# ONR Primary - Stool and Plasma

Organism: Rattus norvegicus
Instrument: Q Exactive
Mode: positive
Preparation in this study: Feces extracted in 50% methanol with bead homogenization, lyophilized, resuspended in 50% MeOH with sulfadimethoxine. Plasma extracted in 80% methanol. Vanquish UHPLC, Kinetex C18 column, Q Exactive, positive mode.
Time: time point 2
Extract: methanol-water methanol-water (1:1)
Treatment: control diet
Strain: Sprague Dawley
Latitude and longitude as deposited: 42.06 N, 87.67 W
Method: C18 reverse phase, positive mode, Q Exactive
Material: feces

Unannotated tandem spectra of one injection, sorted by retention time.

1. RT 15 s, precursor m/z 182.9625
strong (>30%): 134.999 153.010 162.994
medium (5-30%): 116.989 136.000 144.983 154.010 163.995 172.978
weak (<5%): 105.004

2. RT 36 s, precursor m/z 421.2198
strong (>30%): 421.219
medium (5-30%): 138.055 264.072 275.111 403.207
weak (<5%): 70.066 108.877 126.070 247.979 293.937

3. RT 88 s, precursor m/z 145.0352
strong (>30%): 122.019
medium (5-30%): 84.960 97.008
weak (<5%): 145.035

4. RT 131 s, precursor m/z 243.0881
strong (>30%): 243.088
medium (5-30%): 70.066 86.097 208.223 225.077

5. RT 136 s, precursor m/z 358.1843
strong (>30%): 358.184
medium (5-30%): 72.082 86.097 89.060 103.039 133.086 298.175
weak (<5%): 70.066 114.066 294.725

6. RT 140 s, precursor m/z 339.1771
strong (>30%): 339.178
medium (5-30%): 70.066 85.040 141.066 167.082

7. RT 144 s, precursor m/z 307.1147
strong (>30%): 55.076 74.010 83.086 86.097 120.079 126.092 291.125 291.168

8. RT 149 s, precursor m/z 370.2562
strong (>30%): 370.257
medium (5-30%): 53.003 84.082 100.094 128.121 163.110 191.889

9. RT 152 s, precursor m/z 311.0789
strong (>30%): 311.079
medium (5-30%): 293.136
weak (<5%): 70.066 93.071 133.102 157.101 159.116 162.818 229.122 242.248

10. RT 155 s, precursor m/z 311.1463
strong (>30%): 311.146
medium (5-30%): 252.170 293.137
weak (<5%): 84.082 134.096 155.084 229.122 265.156 275.127 293.189

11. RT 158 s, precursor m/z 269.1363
strong (>30%): 269.136
medium (5-30%): 251.179
weak (<5%): 81.070 86.914 93.070 119.086 147.080 171.116 209.132 223.146

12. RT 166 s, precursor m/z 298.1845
strong (>30%): 139.050
medium (5-30%): 121.040 140.054 298.184
weak (<5%): 81.070 141.127

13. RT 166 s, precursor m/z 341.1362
strong (>30%): 341.134
medium (5-30%): 70.066 81.071 126.092 141.914 196.096 197.099 224.262 264.727 323.108

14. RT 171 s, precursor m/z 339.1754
strong (>30%): 339.179
medium (5-30%): 84.081 139.050 146.092 151.033 227.255 275.171 321.169
weak (<5%): 108.060 294.000

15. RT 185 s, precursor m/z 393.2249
strong (>30%): 313.152 393.228
medium (5-30%): 70.066 83.087 201.122 209.045 303.085 313.184 345.099 375.215

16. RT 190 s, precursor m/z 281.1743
strong (>30%): 281.176
medium (5-30%): 79.055 83.086 93.071 95.086 112.076 126.092 189.128 217.123 263.128

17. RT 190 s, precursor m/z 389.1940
strong (>30%): 389.193
medium (5-30%): 56.953 86.097 99.056 187.086 309.883 336.847 353.247 371.184 371.261

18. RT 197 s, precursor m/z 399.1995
strong (>30%): 399.198
medium (5-30%): 81.071 84.081 95.086 271.759 273.132 274.107 330.767 381.191 381.279

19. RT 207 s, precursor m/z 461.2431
strong (>30%): 180.102
medium (5-30%): 157.061 305.186
weak (<5%): 126.091 139.050 140.068 181.106

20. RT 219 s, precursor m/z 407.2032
strong (>30%): 407.204
medium (5-30%): 81.071 93.070 107.086 131.086 147.118 287.199 353.248 371.257 389.194

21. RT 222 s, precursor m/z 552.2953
strong (>30%): 552.295
medium (5-30%): 138.870 176.107 180.102 185.131 254.096

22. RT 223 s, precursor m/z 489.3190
strong (>30%): 489.321
medium (5-30%): 81.070 86.097 107.086 109.102 133.102 180.103 217.138 442.258 484.749

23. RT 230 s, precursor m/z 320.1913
strong (>30%): 320.192
medium (5-30%): 81.070 95.086 107.086 119.086 133.101 147.117 301.216 302.219 303.110

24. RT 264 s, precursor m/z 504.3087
strong (>30%): 504.310
medium (5-30%): 81.071 159.117
weak (<5%): 93.070 107.086 121.102 135.117 145.101 375.429 440.312

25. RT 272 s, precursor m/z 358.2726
strong (>30%): 81.071 95.086 107.086 159.117 160.120 161.134 162.136 339.262 341.248 358.275

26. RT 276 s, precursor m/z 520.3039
strong (>30%): 520.304
medium (5-30%): 86.001 107.087 335.408 383.152 440.039 473.809

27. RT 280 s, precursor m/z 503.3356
strong (>30%): 93.070 95.086 107.086 109.102 133.102 147.117 159.117 171.116 175.147 200.899

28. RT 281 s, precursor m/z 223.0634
strong (>30%): 223.064
medium (5-30%): 56.966 81.071 91.058 93.070 95.086 107.086 109.102 205.106 207.032

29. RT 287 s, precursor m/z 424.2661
strong (>30%): 424.266
medium (5-30%): 81.071 95.086 107.086 109.102 119.086 147.117 157.102 159.117 161.132

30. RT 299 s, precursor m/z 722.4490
strong (>30%): 180.102
medium (5-30%): 166.086 168.102 287.175 305.186 430.270 431.271
weak (<5%): 181.105 245.166 301.698

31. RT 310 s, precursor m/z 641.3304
strong (>30%): 212.066 224.066 337.150
medium (5-30%): 315.168 338.153 349.151
weak (<5%): 225.069 337.192

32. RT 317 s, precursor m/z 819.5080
strong (>30%): 447.242
medium (5-30%): 429.231 448.246
weak (<5%): 289.137 447.179 465.253

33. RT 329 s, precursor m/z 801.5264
strong (>30%): 411.251 412.254 413.266
medium (5-30%): 263.746 277.136 414.270
weak (<5%): 125.058 146.884 196.143

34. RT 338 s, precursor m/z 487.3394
strong (>30%): 487.345
weak (<5%): 63.039 95.086 109.101 131.105 163.099 277.907 451.852

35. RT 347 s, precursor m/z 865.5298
strong (>30%): 80.948
medium (5-30%): 82.945 437.264 473.241
weak (<5%): 406.933 473.305 474.236 571.406 789.407 846.092

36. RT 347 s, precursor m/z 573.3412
strong (>30%): 202.084 315.168
medium (5-30%): 146.058 148.073 203.088 316.171 327.167 573.340
weak (<5%): 281.163

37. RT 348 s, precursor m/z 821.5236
strong (>30%): 447.242
medium (5-30%): 112.982 208.156 429.232 448.247 557.522 662.756 775.534
weak (<5%): 62.917

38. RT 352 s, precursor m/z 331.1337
strong (>30%): 331.134
medium (5-30%): 81.070 161.133 184.810 187.112 203.107 267.175 285.188 289.254 313.180

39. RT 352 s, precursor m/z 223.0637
strong (>30%): 223.064
medium (5-30%): 76.101 79.055 93.071 95.086 109.102 155.975 176.982 208.127 209.012

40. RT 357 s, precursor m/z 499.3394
strong (>30%): 60.072 189.090 197.990 205.158

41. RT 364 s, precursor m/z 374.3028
strong (>30%): 81.071 82.074 95.086 96.089 135.117 136.120 148.120 161.133 162.136 374.305

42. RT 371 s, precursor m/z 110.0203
strong (>30%): 87.005
medium (5-30%): 67.055 72.938 81.071 88.005 96.010 97.010
weak (<5%): 77.999

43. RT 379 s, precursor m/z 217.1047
strong (>30%): 217.105
medium (5-30%): 95.086 107.085 114.060 161.132 171.117

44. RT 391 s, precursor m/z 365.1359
strong (>30%): 365.136
medium (5-30%): 93.069 99.964 198.847 267.005

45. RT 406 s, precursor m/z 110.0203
strong (>30%): 87.005
medium (5-30%): 67.055 81.070 88.005 96.010 97.010
weak (<5%): 68.944 72.938 77.999 86.007

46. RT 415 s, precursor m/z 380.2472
strong (>30%): 321.211 339.221 357.231
medium (5-30%): 80.948 322.211 327.158 339.182 358.237 375.190 375.241

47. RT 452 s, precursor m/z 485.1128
strong (>30%): 485.113
weak (<5%): 237.270

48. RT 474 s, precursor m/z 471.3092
strong (>30%): 80.948 471.306
medium (5-30%): 62.985 127.992 256.238 357.231

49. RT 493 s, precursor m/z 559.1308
strong (>30%): 559.131
medium (5-30%): 67.030 74.879 74.892 316.252

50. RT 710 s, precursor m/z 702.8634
strong (>30%): 90.977 158.964 226.952
medium (5-30%): 180.811 200.902 200.927 224.766 299.812 362.928 449.482

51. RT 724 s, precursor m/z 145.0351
strong (>30%): 84.960 121.966 122.019
medium (5-30%): 62.930 97.008 102.971 103.956 120.981
weak (<5%): 145.035
